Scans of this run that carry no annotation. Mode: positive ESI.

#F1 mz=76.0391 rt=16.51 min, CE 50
strong (>30%): 49.9618 76.0393

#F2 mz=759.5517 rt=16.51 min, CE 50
strong (>30%): 421.7428

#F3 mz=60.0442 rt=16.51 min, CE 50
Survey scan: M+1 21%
strong (>30%): 43.0178 60.0443
weak (<5%): 42.0338

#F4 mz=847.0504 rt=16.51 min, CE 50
strong (>30%): 110.0712
medium (5-30%): 120.0805 129.1023 640.9442

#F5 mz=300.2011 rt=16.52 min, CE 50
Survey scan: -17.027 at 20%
strong (>30%): 78.1224 83.2646 94.0258 182.0031 270.8268

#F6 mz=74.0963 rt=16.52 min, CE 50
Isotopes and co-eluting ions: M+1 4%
strong (>30%): 74.0964
medium (5-30%): 46.0651

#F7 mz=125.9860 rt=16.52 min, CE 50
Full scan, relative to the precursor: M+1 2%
strong (>30%): 56.6433 80.1491 82.5543 84.9596 108.0445 112.3407

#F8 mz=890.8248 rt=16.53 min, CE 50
strong (>30%): 553.4298

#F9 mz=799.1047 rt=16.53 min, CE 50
strong (>30%): 415.1063 643.5464

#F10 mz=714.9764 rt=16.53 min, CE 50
strong (>30%): 867.6881 1258.5387 1768.4987

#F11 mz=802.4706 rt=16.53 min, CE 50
strong (>30%): 84.0808 86.0965 110.0713 120.0809 129.1030
medium (5-30%): 146.8966 284.9982 396.3256 415.7181

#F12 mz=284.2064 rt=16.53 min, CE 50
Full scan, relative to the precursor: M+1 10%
strong (>30%): 60.2955 115.9946 154.8816

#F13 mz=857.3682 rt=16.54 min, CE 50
strong (>30%): 507.3170 592.2448

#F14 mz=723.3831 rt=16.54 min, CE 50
strong (>30%): 83.0324 84.0806 86.0966 110.0717 120.0812 129.1026 174.0927 233.0820

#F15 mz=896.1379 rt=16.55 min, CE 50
strong (>30%): 110.0713 120.0808 129.1022
medium (5-30%): 857.5431

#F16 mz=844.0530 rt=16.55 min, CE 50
strong (>30%): 844.4401 1065.9180 5713.0317

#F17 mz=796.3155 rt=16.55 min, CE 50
strong (>30%): 83.9682 84.0811 101.9280 110.0714 120.0808 404.8672 443.2498 685.4191

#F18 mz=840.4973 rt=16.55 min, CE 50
strong (>30%): 110.0711
medium (5-30%): 154.9064 166.0623 325.7139 422.8855 453.7466 505.6109

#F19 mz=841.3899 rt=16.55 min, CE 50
strong (>30%): 405.6082 767.4460

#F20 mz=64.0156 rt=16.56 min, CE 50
strong (>30%): 42.1581 47.7022

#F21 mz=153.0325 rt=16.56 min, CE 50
strong (>30%): 70.9798 84.0116 102.0222 110.9556 130.0173

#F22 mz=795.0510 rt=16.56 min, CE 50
strong (>30%): 202.3083 228.4212 374.1380 391.9777

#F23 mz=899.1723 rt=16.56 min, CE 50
strong (>30%): 110.0714 120.0813 129.1030 268.0842

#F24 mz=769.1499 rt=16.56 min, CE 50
strong (>30%): 84.0803 128.0407 172.0968 191.8747 218.8790

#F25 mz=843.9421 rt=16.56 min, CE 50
strong (>30%): 558.0050

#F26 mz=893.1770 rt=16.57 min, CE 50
strong (>30%): 568.7902 889.2329

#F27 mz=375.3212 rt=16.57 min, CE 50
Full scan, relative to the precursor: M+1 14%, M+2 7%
strong (>30%): 52.2391 80.1045 102.6443 116.1347

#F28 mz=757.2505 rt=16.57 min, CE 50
strong (>30%): 920.5212 2927.0908 5293.6987

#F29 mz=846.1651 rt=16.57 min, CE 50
strong (>30%): 110.0709 120.0810 129.1028
medium (5-30%): 159.1553

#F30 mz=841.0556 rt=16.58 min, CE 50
strong (>30%): 955.4691 996.2201 1003.1185 2763.7354

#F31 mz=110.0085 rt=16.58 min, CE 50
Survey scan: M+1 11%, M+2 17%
strong (>30%): 46.1309 46.7088 57.3879 59.5110 59.7584 78.5678 96.6205

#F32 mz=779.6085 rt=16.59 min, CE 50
strong (>30%): 484.6552 547.3753 647.0721

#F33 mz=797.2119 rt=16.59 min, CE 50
strong (>30%): 591.3407

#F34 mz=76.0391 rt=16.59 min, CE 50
strong (>30%): 44.1013 45.7443 53.7712 54.5786 69.0763 76.0392

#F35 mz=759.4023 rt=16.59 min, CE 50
strong (>30%): 1920.7477 1971.8386 4053.6377

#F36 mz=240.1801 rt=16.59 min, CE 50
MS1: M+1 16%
strong (>30%): 93.1337 94.5287 97.9925 219.7608

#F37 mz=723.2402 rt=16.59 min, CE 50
strong (>30%): 84.0808 86.0964 110.0715 120.0812
medium (5-30%): 129.1025 234.0923

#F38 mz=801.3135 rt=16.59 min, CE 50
strong (>30%): 84.0806 86.0960 87.9330 110.0716 120.0812 129.1025 260.3203 309.2733 433.3963
medium (5-30%): 248.8621 356.4098

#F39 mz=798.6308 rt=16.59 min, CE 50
strong (>30%): 84.0805 86.0963 110.0712
medium (5-30%): 120.0807 129.1024

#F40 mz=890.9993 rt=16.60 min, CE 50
strong (>30%): 820.2071

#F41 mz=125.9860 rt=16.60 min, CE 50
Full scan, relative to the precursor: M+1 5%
strong (>30%): 42.0615 84.9597 108.0444

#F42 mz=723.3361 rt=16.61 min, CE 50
strong (>30%): 84.0807 86.0965 108.0444 110.0717 120.0804 127.0137 614.0677 694.3715

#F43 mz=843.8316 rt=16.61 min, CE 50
strong (>30%): 467.1927

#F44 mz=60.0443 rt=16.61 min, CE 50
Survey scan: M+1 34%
strong (>30%): 43.0178 60.0443
weak (<5%): 42.0337

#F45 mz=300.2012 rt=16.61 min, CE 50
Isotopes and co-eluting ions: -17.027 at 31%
strong (>30%): 52.5501 53.2024 134.3928 146.3096 164.3351 250.7959

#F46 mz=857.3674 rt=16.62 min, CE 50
strong (>30%): 598.4276 725.9204 761.6008 789.9816

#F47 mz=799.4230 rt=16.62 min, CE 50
strong (>30%): 440.2516

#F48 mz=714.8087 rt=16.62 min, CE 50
strong (>30%): 1219.4200 1818.7172 2626.0913 2795.5444

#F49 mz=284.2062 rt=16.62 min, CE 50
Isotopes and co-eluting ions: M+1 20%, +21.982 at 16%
strong (>30%): 65.8446 79.0535 175.1912

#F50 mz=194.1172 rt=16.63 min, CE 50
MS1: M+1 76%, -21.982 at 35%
strong (>30%): 58.0652 107.0494 135.0440 194.1177

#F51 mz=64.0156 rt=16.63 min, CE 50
strong (>30%): 41.1395 41.5466 42.8205 46.5573 46.9715 47.8494 48.9625 49.5630 49.9431 50.9048 51.0362 51.7127 51.8719 52.0069 52.4342 52.9354 54.2180 54.9049 55.5311 55.8243 58.5280 58.8082 59.0725 60.0658 60.5384 61.5507

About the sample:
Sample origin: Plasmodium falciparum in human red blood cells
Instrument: Thermo Orbitrap Exploris 240
Material: red blood cells
Strain: PfD7-GFP
Dose: 41 µM
Health: infected
Time: 8 h
Sample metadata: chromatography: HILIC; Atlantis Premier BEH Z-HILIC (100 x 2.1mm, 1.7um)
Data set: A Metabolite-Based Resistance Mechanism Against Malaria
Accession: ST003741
